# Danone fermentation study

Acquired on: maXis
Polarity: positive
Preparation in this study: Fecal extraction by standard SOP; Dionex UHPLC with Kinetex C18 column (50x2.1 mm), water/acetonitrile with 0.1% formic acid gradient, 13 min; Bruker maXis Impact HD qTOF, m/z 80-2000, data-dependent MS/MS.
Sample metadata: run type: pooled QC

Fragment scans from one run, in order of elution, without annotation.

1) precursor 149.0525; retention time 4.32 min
m/z INTENSITY
105.0346 100
135.1051 21
134.0968 11
122.0221 10
136.1052 10
118.0674 9

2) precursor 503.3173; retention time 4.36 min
m/z INTENSITY
503.3209 100
365.0976 7
250.9391 7
365.1462 7
420.9619 6
437.1604 6
226.9522 6
500.0952 6
302.8769 6
273.1680 5
242.9814 5
261.1118 5
324.9419 5
486.2516 5
270.9081 4
340.8170 4
371.0631 4
438.9841 4
473.0248 4
436.0597 4
465.0168 4
246.9846 4
316.8663 4
403.8656 3

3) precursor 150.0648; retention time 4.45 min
m/z INTENSITY
135.1065 100
105.0325 65
131.9737 13
122.0640 11
146.0301 11
134.0970 9

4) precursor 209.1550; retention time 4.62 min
m/z INTENSITY
209.1546 100
165.0855 11
163.0765 10
149.0593 9
193.1213 9
154.9391 8
203.0599 7
121.1022 7
179.0008 7
168.1007 6
192.1442 6
163.1108 6

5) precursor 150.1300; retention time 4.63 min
m/z INTENSITY
150.1275 100
105.0340 12
135.1031 10
132.0021 2
122.0195 1
136.1070 1

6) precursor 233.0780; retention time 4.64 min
m/z INTENSITY
233.0764 100
197.0166 13
105.0396 10
208.9546 9
195.0308 8
167.9508 7
163.1471 6
190.9246 6
228.9646 6

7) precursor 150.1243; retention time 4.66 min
m/z INTENSITY
150.1282 100
135.1048 19
105.0350 12
106.0306 2
134.0966 2
144.9694 2
80.9943 1

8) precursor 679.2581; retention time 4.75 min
m/z INTENSITY
365.1342 100
337.1060 88
366.1392 47
338.1119 19
338.0320 9
337.9106 6
255.0419 6
634.8640 6
365.8561 5
337.1658 4
236.9909 4
485.9631 4
543.8781 4
153.0630 4
505.0151 4
607.0412 4
409.0516 4
425.9321 4
243.0831 3
360.8089 3
440.0038 3
645.6083 3
230.9508 3
466.8170 3
216.9133 3
623.0262 3
99.9887 3
304.9794 3

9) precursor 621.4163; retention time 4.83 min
m/z INTENSITY
621.4221 100
549.3244 10
338.1127 9
371.0448 8
553.0657 8
337.0944 7
288.9227 7
267.1463 6
298.9841 6
284.8901 6
499.9884 6
132.9893 6
446.9512 6
279.0733 5
419.0270 5
433.8357 5
354.9404 5
506.9327 5
321.9243 5
348.8568 5
582.1265 5
584.1646 5
601.0349 5
418.8798 4
181.0804 4
308.8638 4
417.1014 4
551.0051 4

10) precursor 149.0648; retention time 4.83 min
m/z INTENSITY
135.1030 100
105.0327 86
134.0944 25
120.0796 15
94.0636 14
106.0379 13
95.0491 11

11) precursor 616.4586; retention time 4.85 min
m/z INTENSITY
82.9445 100
235.1580 89
117.0911 86
317.0237 81
263.0269 78
469.1826 75
175.1335 72
380.2404 72
301.0688 69
483.3432 69
504.9996 69
164.9223 67
566.6984 67
569.7785 67
173.9397 64
453.1333 64
395.1813 61
598.0071 61
97.9910 58
303.1963 58
188.9176 56
337.1024 53
355.1993 53
599.4384 53
348.9255 50
418.8710 50
595.2344 50
291.1863 47

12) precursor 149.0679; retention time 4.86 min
m/z INTENSITY
135.1042 100
105.0342 64
75.0916 16
106.0343 13

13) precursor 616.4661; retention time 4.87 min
m/z INTENSITY
266.9259 100
337.1090 100
175.1354 93
616.4586 79
117.0910 77
505.3262 74
254.8608 72
99.0825 70
393.4732 60
322.8797 56
172.9564 51
313.8849 51
388.7316 51
548.0593 51
298.9315 49
314.8509 49
228.8946 47
294.2212 47
546.9204 47
558.0643 47
222.0487 44
413.1692 44
325.1757 42
549.8132 42
450.7736 40
558.9306 40
435.8738 37
506.7146 37

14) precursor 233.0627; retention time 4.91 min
m/z INTENSITY
215.0225 100
202.0622 71
209.0509 55
187.0217 43
208.8531 43
197.0088 39
214.9987 35

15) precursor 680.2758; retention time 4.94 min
m/z INTENSITY
365.1334 100
337.1066 47
366.1396 27
338.1089 15
368.1667 5
367.1430 4
439.8966 4
99.9879 4
663.4336 3
279.9076 3
104.9856 3
437.1258 3
446.9879 3
635.8344 3
204.0755 3
365.0720 3
573.1871 3
661.0938 3
247.0724 2
335.2133 2
409.0146 2
418.7537 2
573.9148 2
614.7083 2
549.0087 2
636.8014 2
424.8295 2
595.9309 2

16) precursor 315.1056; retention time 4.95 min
m/z INTENSITY
149.0606 100
105.0349 11
150.0656 10
109.1017 3
258.9996 2
137.0931 2
313.1948 2
275.1356 1
159.0615 1
296.1959 1
191.0237 1
287.0590 1
231.9363 1
279.2308 1
293.9106 1
171.1139 1
172.9479 1
217.1375 1
274.8626 1
215.1155 1
305.9957 1

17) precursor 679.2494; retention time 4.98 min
m/z INTENSITY
365.1364 100
337.1054 89
366.1433 38
338.1108 8
367.1417 7
198.8995 6
266.8845 5
338.0735 5
365.2415 5
340.1560 5
195.9573 5
299.9690 5
446.6712 4
221.0253 4
337.0648 4
359.0020 4
580.8504 4
614.2764 4
128.9555 4
520.7531 4
544.0577 4
236.9631 4
398.3286 4
451.5191 4
362.8443 3
371.0463 3
500.8674 3
516.7991 3

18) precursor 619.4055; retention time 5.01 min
m/z INTENSITY
619.4023 100
337.1103 14
302.1865 11
577.0685 11
166.9344 8
309.0319 7
538.1231 7
501.3917 7
314.9184 6
572.6718 6
164.9316 6
468.7394 6
521.1110 6
230.9198 6
272.9360 6
303.1451 6
573.1382 5
226.9460 5
314.9872 5
365.1357 5
544.7704 5
554.9648 5
196.9137 5
331.9530 5
352.8375 5
356.8192 5
424.1897 5
574.1695 5

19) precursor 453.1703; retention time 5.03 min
m/z INTENSITY
453.1699 100
140.0708 13
411.0930 11
211.1478 8
265.0663 7
292.9711 7
337.0924 7
222.0157 6
310.9691 6
323.1983 6
409.0240 6
451.0438 6
388.1158 6
303.0331 5
245.0004 5
149.0464 5
306.9801 5
402.9440 5
412.7936 5
430.1538 5
451.2453 5
347.0259 5
358.0128 4
430.9677 4
451.1903 4

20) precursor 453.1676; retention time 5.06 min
m/z INTENSITY
453.1671 100
425.5126 12
361.0602 12
133.0670 11
149.0547 9
389.9745 8
290.9198 8
379.0516 7
359.2300 7
417.2229 6
450.8489 6
167.0647 6
201.7860 6
375.2856 6
380.9409 6
150.0627 5

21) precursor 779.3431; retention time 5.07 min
m/z INTENSITY
437.1931 100
438.1983 25
365.1499 12
721.2376 7
124.0846 7
367.1404 7
263.9530 6
366.1329 6
388.9748 6
563.3475 6
286.0491 6
262.9180 6
437.1393 6
622.9907 5
157.9872 5
409.1483 5
539.9575 5
709.8314 5
732.0215 5
140.0613 5
488.8416 5
624.7198 5
757.0016 5
159.1163 4
404.8952 4
617.0464 4
692.9323 4
437.0781 4

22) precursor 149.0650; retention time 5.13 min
m/z INTENSITY
135.1047 100
105.0342 95
106.0630 12

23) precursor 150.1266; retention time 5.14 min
m/z INTENSITY
150.1276 100
135.1039 15
105.0337 8
99.8890 2

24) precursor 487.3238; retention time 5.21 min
m/z INTENSITY
487.3230 100
341.0740 11
243.0027 10
370.9443 9
399.7777 8
233.0766 8
449.0640 8
183.0401 7
149.0565 7
278.8761 7
369.9372 7
330.0278 7
350.8951 7
443.9725 7
365.1370 6
419.1759 6
426.7911 6
226.8872 6
388.9064 6
425.0899 5
222.0454 5
173.0811 5

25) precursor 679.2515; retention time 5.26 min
m/z INTENSITY
365.1371 100
337.1060 59
366.1391 28
338.1076 7
367.1550 7
630.7969 4
676.5908 4
564.2582 4
200.9497 3
417.9435 3
625.0595 3
538.3690 3
257.1843 3
342.8370 3
364.1772 3
482.9403 3
548.9847 3
337.0673 3
574.9995 3
266.9265 3
352.8759 3
243.0993 3
362.9298 3
370.7872 3
494.9859 3
500.7592 3
506.7870 3
283.0103 2

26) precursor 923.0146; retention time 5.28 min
m/z INTENSITY
923.0180 100
789.9951 53
677.9730 52
247.9293 15
545.9601 13
565.9595 12
433.9403 12
678.9899 12
319.9258 11
229.9245 10
245.9377 9
341.9328 8
563.9634 8
259.9243 8
352.9388 7
678.9262 7
246.9217 7
321.9292 6
342.9253 6
453.9461 6
362.8807 6
317.9402 6
758.9409 6
675.9862 5
790.9859 5
167.9529 5
886.0293 5
164.9619 5

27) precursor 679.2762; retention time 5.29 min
m/z INTENSITY
365.1357 100
337.1071 42
677.4435 20
366.1434 19
338.1100 13
337.0480 7
513.1877 6
677.3646 6
439.8956 6
314.0713 5
601.4015 5
197.0124 4
367.1457 4
507.1359 3
379.8294 3
486.5701 3
592.7435 3
311.1487 3
364.6520 3
648.8605 3
676.3287 3
200.9515 3
479.0394 3
536.7834 3
164.9195 3
240.8622 3
363.1717 3
468.3055 3

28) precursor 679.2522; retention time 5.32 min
m/z INTENSITY
365.1334 100
337.1036 54
366.1379 25
677.4393 23
338.1045 12
267.0227 4
316.1782 4
674.8077 4
643.1096 3
338.0472 3
362.8706 3
597.9310 3
677.3398 3
339.9691 3
313.1957 3
635.3021 3
363.3179 3
488.8701 3
514.9750 3
547.9871 3
557.3051 3
637.0173 3
638.9945 3
641.0497 3
482.7626 2
676.0680 2
313.2643 2
339.1162 2

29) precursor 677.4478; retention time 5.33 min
m/z INTENSITY
365.1372 100
337.1039 39
677.4479 26
366.1378 13
338.1047 11
367.1422 7
458.8041 5
368.2534 5
173.0621 5
357.9922 4
605.4182 4
674.9868 4
590.8801 4
375.9518 4
485.0383 4
365.2815 3
426.9381 3
366.3092 3
383.8300 3
502.4232 3
580.9991 3
661.3469 3
358.9808 3
548.7952 3
365.7423 3
302.9063 3
474.9784 3
340.9670 2

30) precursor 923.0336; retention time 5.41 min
m/z INTENSITY
677.9780 100
789.9893 84
565.9572 46
433.9355 22
341.9343 21
453.9536 19
678.9765 18
247.9322 16
790.9911 16
245.9382 16
246.9249 16
411.9333 12
229.9204 12
321.9250 11
248.9158 10
232.9230 10
677.9291 10
319.9360 9
339.9361 9
250.9150 9
337.1032 8
175.9988 8
566.9446 8
223.9349 8
545.9641 8
675.9851 7
230.9212 7
297.9313 7

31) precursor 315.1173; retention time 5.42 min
m/z INTENSITY
149.0594 100
150.0610 12
105.0332 11
155.1129 5
116.8708 4
267.0600 4
259.1696 3
77.0370 3
313.1975 3
172.9483 3
201.1638 2
149.0064 2
297.2860 2
295.1874 2
149.1917 2
313.2386 2
83.0867 2
121.0896 2
225.0437 2

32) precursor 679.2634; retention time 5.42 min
m/z INTENSITY
365.1343 100
337.1047 57
366.1314 15
338.1163 8
368.1479 5
677.4203 5
200.9504 5
335.3237 5
515.1055 5
334.1099 4
453.0574 4
503.7744 4
284.8786 4
365.0880 4
367.1461 4
372.8450 4
340.1080 4
140.9049 3
266.8867 3
362.8697 3
638.9949 3
677.4688 3
618.8887 3
226.9501 3
286.8193 3
357.1359 3
362.9079 3
579.3080 3

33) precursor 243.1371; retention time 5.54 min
m/z INTENSITY
243.1379 100
204.0675 16
172.1846 15
220.9623 12
162.9662 11
225.1461 9
107.9644 8
149.0031 8
207.1379 8

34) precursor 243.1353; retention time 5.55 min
m/z INTENSITY
243.1365 100
85.1018 11
105.0347 6
227.1209 6
171.1036 4
118.9630 4
230.1176 3

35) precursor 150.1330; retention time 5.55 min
m/z INTENSITY
135.1030 100
105.0351 33
134.0939 12
134.9948 10
131.9724 9
136.1073 9
120.0803 8
122.0191 7
106.0381 7
121.0298 7

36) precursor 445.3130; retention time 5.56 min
m/z INTENSITY
445.3151 100
296.9099 11
443.2157 11
303.0768 10
322.8686 10
283.0851 9
427.1994 9
257.1152 8
443.3352 8
301.0529 8
380.9648 8
398.0187 8
397.1018 8
415.2524 8
300.9323 7
315.1219 7
316.9743 7
264.9267 6
419.1848 6
266.9117 6
305.1591 6

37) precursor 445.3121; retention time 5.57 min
m/z INTENSITY
445.3167 100
443.3677 12
200.9774 9
287.0957 9
295.7202 9
119.0817 7
337.0999 7
356.8763 7
374.8721 7
418.2852 6
331.9357 6
385.0968 6
443.2790 5

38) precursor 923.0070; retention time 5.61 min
m/z INTENSITY
789.9878 100
677.9762 58
657.9811 28
565.9680 22
321.9269 20
679.9933 17
246.9158 16
247.9262 15
291.9364 13
545.9437 13
454.9376 12
790.9707 12
440.9037 11
459.0726 11
228.9128 11
649.4343 11
706.7947 11
453.9424 10
804.7466 10
272.9298 10
433.9452 10
563.9620 10
132.9844 9
301.9254 9
621.3183 9
871.3286 9
906.1520 9
256.9685 9

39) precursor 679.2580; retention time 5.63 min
m/z INTENSITY
365.1366 100
337.1056 44
366.1396 17
365.0985 13
338.1035 11
226.9587 4
518.5511 4
662.1879 4
677.4240 3
243.1042 3
367.1527 3
232.8376 3
337.0724 3
353.1680 2
254.1225 2
674.5312 2
350.0109 2
387.0432 2
631.2282 2
207.0110 2
619.4302 2
461.7910 2
337.0307 2
640.7459 2
340.0488 2
429.8325 2
558.9107 2
270.9745 2

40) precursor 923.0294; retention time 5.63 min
m/z INTENSITY
923.0187 100
789.9911 79
677.9844 63
321.9314 30
565.9587 20
789.9434 18
229.9251 16
790.9791 15
319.9343 12
413.9393 11
246.9143 11
250.9107 11
361.9365 10
411.9424 10
433.9448 10
545.9628 10
431.9352 9
678.9872 9
337.1134 8
837.1693 8
920.9436 8
565.9086 8
247.9294 8
453.9481 8
675.9946 8
792.0024 8
253.9582 7
365.0587 7

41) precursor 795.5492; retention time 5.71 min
m/z INTENSITY
795.5496 100
134.9687 7
542.7599 7
697.9160 7
727.2785 7
739.7834 7
735.2174 7
603.7325 6
484.0805 6
84.9611 6
780.7020 5
176.9291 5
748.9314 5
750.0008 5
158.9616 5
445.2840 5
719.6708 5
610.8456 4
793.5303 4
479.2683 4
481.2439 4
488.9942 4
620.3528 4
658.7269 4
752.6982 4
768.8934 4
431.8839 4
724.9882 4

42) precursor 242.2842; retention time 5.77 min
m/z INTENSITY
242.2857 100
208.9597 9
197.0154 8
104.9146 8
163.0828 8
198.1320 7
184.0875 6
188.9255 5
142.9405 4
225.1472 4

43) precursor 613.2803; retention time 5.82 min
m/z INTENSITY
337.1049 100
338.1053 29
337.2328 11
306.9042 9
611.0208 8
188.0280 8
196.9017 8
507.8501 7
501.0293 7
149.0603 6
365.1461 6
468.0564 6
565.7524 6
477.2351 6
220.0513 5
427.1090 5
488.8589 5
490.7305 5
568.8690 5
569.0638 5
162.9252 5
333.0209 5
341.0702 5
335.8411 4
382.0020 4

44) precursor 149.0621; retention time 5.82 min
m/z INTENSITY
149.0587 100
135.1040 52
105.0353 34
134.0974 13
135.0691 5
132.0017 4

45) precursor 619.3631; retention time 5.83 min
m/z INTENSITY
619.3675 100
337.1044 15
561.3248 13
575.3688 12
433.0028 11
299.1511 10
572.8025 9
247.9323 9
149.0090 8
168.0029 8
574.8561 8
244.9452 8
337.0085 7
339.1078 7
407.2113 7
570.8190 7
215.0261 7
304.1509 7
447.0926 7
574.3619 7
224.9205 7
227.9230 7
232.9082 7
280.8752 7
304.8951 7
356.9602 7
485.8118 7
182.8708 6

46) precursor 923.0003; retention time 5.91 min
m/z INTENSITY
923.0141 100
789.9960 46
677.9754 31
250.9127 17
565.9614 13
790.9806 13
247.9281 12
321.9279 12
433.9462 12
657.9755 12
341.9237 11
566.9729 10
431.9446 8
678.9662 8
329.9940 7
470.7803 7
246.9246 7
804.4042 7
259.9492 7
783.7850 7
185.9532 6
248.9112 6
279.9495 6
453.9557 6
920.7341 6
232.9190 6
299.9301 6
543.9466 6

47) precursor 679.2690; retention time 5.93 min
m/z INTENSITY
365.1375 100
337.1016 60
366.1441 11
338.1063 10
367.1427 6
677.4339 5
332.8890 5
401.1430 5
456.9017 5
549.1728 4
576.8615 4
506.8798 4
362.9067 4
641.0378 4
335.2215 4
337.0074 4
427.2349 4
216.9200 3
392.8199 3
578.9531 3
336.9744 3
398.9002 3
483.2569 3
365.0576 3
524.2206 3
113.9633 2
308.8286 2
339.1018 2

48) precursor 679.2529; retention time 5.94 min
m/z INTENSITY
365.1342 100
337.1062 52
366.1428 27
338.1082 26
367.1276 8
316.8804 6
376.9543 6
677.4512 4
354.0479 4
614.5881 3
618.0635 3
269.8585 3
631.4020 3
267.0998 3
268.9444 3
648.6869 3
639.1351 3
441.0402 3
516.9598 3
582.7321 3
617.0118 3

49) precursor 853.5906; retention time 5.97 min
m/z INTENSITY
853.5800 100
337.1021 20
807.9655 14
808.0078 10
226.9494 9
661.8226 8
654.2468 8
276.9001 7
358.9255 7
517.9229 7
482.2870 7
158.9662 6
347.0352 6
498.3885 6
545.9794 6
698.8162 6
334.9962 6
734.6365 6
211.9792 6
279.1539 6
482.9085 6
487.0867 6
540.8937 6
844.7310 6
845.5472 6
287.0831 5
654.6718 5
686.6888 5

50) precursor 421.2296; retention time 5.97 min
m/z INTENSITY
421.2356 100
244.8724 16
221.0531 16
321.1424 16
419.3515 12
365.1343 11
182.0477 10
146.9820 10
248.0275 9
337.1036 9
214.9594 8
135.9891 8
352.9715 8
402.1724 8
419.2615 7
355.1985 7
419.1789 7
293.1752 6
152.9955 6
368.1467 6

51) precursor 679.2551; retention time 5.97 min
m/z INTENSITY
365.1361 100
337.1051 51
366.1415 32
338.1066 28
338.0744 5
632.9847 5
635.9113 4
311.3055 4
363.8740 4
367.1284 4
484.7059 4
613.3865 4
221.1001 4
360.8250 4
677.4147 4
365.0401 3
556.0032 3
351.0059 3
374.8262 3
402.7958 3
638.9294 3
366.3352 3
648.9931 3
240.9680 3
282.1546 3
340.8607 3
612.8137 3
305.1862 3
